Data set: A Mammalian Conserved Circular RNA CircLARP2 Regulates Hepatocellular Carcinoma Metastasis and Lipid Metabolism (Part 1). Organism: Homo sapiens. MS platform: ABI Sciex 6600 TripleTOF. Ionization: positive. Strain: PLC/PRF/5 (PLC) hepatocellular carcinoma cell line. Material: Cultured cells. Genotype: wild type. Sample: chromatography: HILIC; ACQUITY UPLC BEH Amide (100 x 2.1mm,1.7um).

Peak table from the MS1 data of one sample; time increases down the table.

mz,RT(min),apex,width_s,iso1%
1023.427,8.60,2.5e3,2,-
250.094,8.61,1.3e4,5,21
1169.785,8.61,6.6e3,2,-
298.185,8.61,5.7e3,6,-
366.137,8.61,4.8e3,4,-
1169.481,8.61,4.4e3,3,-
189.134,8.61,2.7e3,9,-
1023.678,8.62,8.6e3,1,-
359.183,8.62,7.6e3,22,-
1169.627,8.62,7.3e3,3,-
744.773,8.62,7.0e3,3,-
909.949,8.62,5.6e3,3,-
401.147,8.62,4.5e3,4,-
184.704,8.62,4.3e3,4,-
1023.557,8.62,3.7e3,3,-
74.097,8.62,3.7e3,3,-
819.249,8.62,3.3e3,2,-
910.165,8.62,2.8e3,3,-
768.771,8.62,2.4e3,3,55
909.826,8.62,3.7e3,3,-
349.242,8.62,3.1e3,5,-
194.115,8.62,3.1e3,16,-
116.069,8.62,2.9e3,5,-
176.122,8.62,5.0e3,7,-
157.078,8.62,2.9e3,7,-
849.300,8.62,2.7e3,3,-
189.158,8.63,1.0e4,9,-
263.049,8.63,8.0e3,6,-
232.167,8.64,8.9e3,17,-
401.140,8.64,6.2e3,5,-
428.033,8.65,4.4e3,21,21
428.111,8.65,3.7e3,3,-
242.642,8.65,3.5e3,2,-
189.178,8.65,2.4e3,7,-
264.051,8.66,5.4e3,7,-
149.024,8.66,4.9e3,12,-
157.059,8.66,3.4e3,7,-
781.423,8.67,1.6e4,7,-
1073.952,8.67,1.2e4,5,133
715.146,8.67,9.2e3,4,-
659.517,8.67,6.0e3,5,-
859.467,8.68,2.0e4,6,-
781.612,8.68,2.0e4,6,-
1074.088,8.68,2.0e4,5,-
857.077,8.68,1.8e4,5,31
716.552,8.68,1.8e4,5,-
1071.086,8.68,1.6e4,5,106
781.512,8.68,1.6e4,5,-
859.365,8.68,1.3e4,4,129
781.795,8.68,1.3e4,6,-
661.447,8.68,1.2e4,3,-
1074.705,8.68,1.1e4,5,-
241.030,8.68,8.7e3,17,-
661.594,8.68,8.0e3,5,-
716.734,8.68,7.5e3,6,-
660.133,8.68,7.3e3,3,-
957.292,8.68,7.1e3,5,-
1074.823,8.68,7.0e3,5,-
954.629,8.68,6.1e3,4,-
661.359,8.68,5.5e3,5,-
952.077,8.68,4.7e3,5,-
503.315,8.68,3.9e3,11,-
817.447,8.68,3.8e3,3,-
146.982,8.68,3.5e3,5,-
1076.335,8.68,3.1e3,4,95
661.745,8.68,2.7e3,4,-
781.241,8.68,2.7e3,3,-
1071.966,8.69,2.3e4,4,-
1074.206,8.69,2.1e4,6,-
954.847,8.69,1.9e4,6,6
779.974,8.69,1.9e4,5,-
1074.336,8.69,1.9e4,4,-
716.476,8.69,1.8e4,5,-
714.977,8.69,1.7e4,6,-
659.670,8.69,1.7e4,5,-
857.868,8.69,1.6e4,4,-
859.767,8.69,1.6e4,5,-
659.983,8.69,1.6e4,4,-
659.595,8.69,1.3e4,5,-
781.334,8.69,1.3e4,4,-
781.883,8.69,1.2e4,3,-
954.750,8.69,1.2e4,5,226
714.389,8.69,1.1e4,5,-
130.085,8.69,1.1e4,10,-
715.056,8.69,1.1e4,5,-
955.514,8.69,1.1e4,3,-
612.770,8.69,7.8e3,4,-
612.696,8.69,7.7e3,5,-
861.966,8.69,7.1e3,3,-
716.312,8.69,6.8e3,5,126
860.075,8.69,6.1e3,3,10
861.664,8.69,5.8e3,3,-
1077.215,8.69,5.6e3,3,-
1073.828,8.69,4.7e3,4,-
1076.956,8.69,4.4e3,4,-
718.477,8.69,4.3e3,4,-
957.625,8.69,4.2e3,5,-
781.970,8.69,4.2e3,5,-
1077.088,8.69,4.2e3,5,-
783.603,8.69,3.9e3,6,-
716.889,8.69,3.6e3,4,-
1094.339,8.69,3.5e3,5,-
718.305,8.69,3.1e3,5,-
678.379,8.69,2.9e3,5,81
861.568,8.69,2.8e3,5,136
660.206,8.69,2.4e3,5,-
659.748,8.70,2.0e4,7,-
952.196,8.70,1.6e4,6,72
716.640,8.70,1.5e4,6,-
1074.589,8.70,1.2e4,5,-
716.562,8.70,1.2e4,6,-
859.972,8.70,8.5e3,5,-
661.521,8.70,7.8e3,6,-
857.968,8.70,7.7e3,4,-
661.368,8.70,5.6e3,5,-
612.631,8.70,5.6e3,4,-
861.877,8.70,5.4e3,4,-
612.908,8.70,5.0e3,4,-
783.614,8.70,3.9e3,5,-
716.221,8.70,3.5e3,3,-
783.516,8.70,3.4e3,5,-
1094.470,8.70,3.3e3,5,-
718.058,8.70,3.3e3,3,86
661.285,8.70,2.9e3,5,-
817.313,8.70,2.8e3,5,-
779.246,8.71,1.5e4,5,4
716.394,8.71,1.1e4,5,-
955.625,8.71,6.2e3,3,-
859.268,8.71,4.6e3,5,-
661.674,8.71,4.2e3,5,-
783.435,8.71,3.7e3,3,-
957.415,8.72,5.5e3,5,-
612.845,8.72,5.2e3,5,-
661.513,8.72,5.0e3,3,-
861.764,8.72,4.4e3,5,-
726.394,8.72,2.7e3,3,-
783.783,8.72,2.6e3,6,-
284.050,8.72,2.3e3,11,-
780.156,8.73,3.7e3,6,-
232.170,8.75,8.3e3,21,-
252.161,8.75,5.8e3,12,18
184.514,8.75,2.9e3,3,-
405.005,8.76,4.1e3,9,-
80.972,8.76,3.2e3,6,-
781.784,8.76,3.9e3,2,-
348.067,8.77,5.3e3,7,-
157.076,8.77,3.2e3,3,-
171.146,8.77,2.4e3,10,-
233.171,8.77,2.3e3,4,-
189.158,8.78,6.7e3,11,-
326.008,8.78,3.3e3,4,-
246.179,8.78,2.4e3,5,-
264.047,8.79,4.4e3,3,-
428.106,8.79,4.4e3,8,-
157.061,8.79,4.4e3,6,-
952.643,8.79,3.9e3,2,-
369.245,8.79,3.1e3,7,-
582.205,8.79,2.9e3,2,-
175.145,8.79,2.4e3,2,-
781.697,8.80,2.7e3,2,-
857.373,8.80,4.3e3,2,-
953.974,8.80,2.4e3,2,-
74.096,8.81,5.0e3,15,-
223.072,8.81,7.4e3,11,10
857.583,8.81,3.2e3,3,-
715.981,8.81,4.2e3,2,-
714.805,8.81,4.0e3,1,-
780.708,8.81,3.3e3,1,-
858.968,8.81,3.0e3,2,-
664.112,8.81,2.3e3,9,31
186.078,8.82,1.2e4,4,12
296.115,8.82,5.7e3,9,20
166.063,8.82,3.1e3,3,-
340.025,8.82,2.4e3,7,-
716.061,8.83,7.4e3,2,-
401.146,8.83,6.4e3,9,-
660.900,8.83,4.0e3,4,-
222.027,8.83,3.2e3,8,-
779.520,8.83,2.8e3,4,-
170.057,8.83,2.6e3,8,-
715.808,8.84,7.1e3,5,-
780.697,8.84,4.3e3,3,-
1073.331,8.84,4.0e3,2,-
264.051,8.84,3.9e3,14,-
437.909,8.84,3.9e3,3,-
779.430,8.84,3.2e3,2,-
1073.461,8.84,5.2e3,2,-
858.866,8.84,4.6e3,4,-
349.240,8.84,3.4e3,5,-
954.084,8.85,6.2e3,6,-
157.077,8.85,2.7e3,5,-
130.086,8.86,8.9e3,20,-
389.117,8.86,5.4e3,4,-
953.961,8.86,3.4e3,5,-
326.014,8.86,3.3e3,5,-
858.980,8.86,2.9e3,6,-
1073.203,8.86,2.3e3,3,-
780.977,8.87,5.4e3,3,-
241.029,8.87,5.3e3,4,-
781.064,8.87,3.0e3,3,-
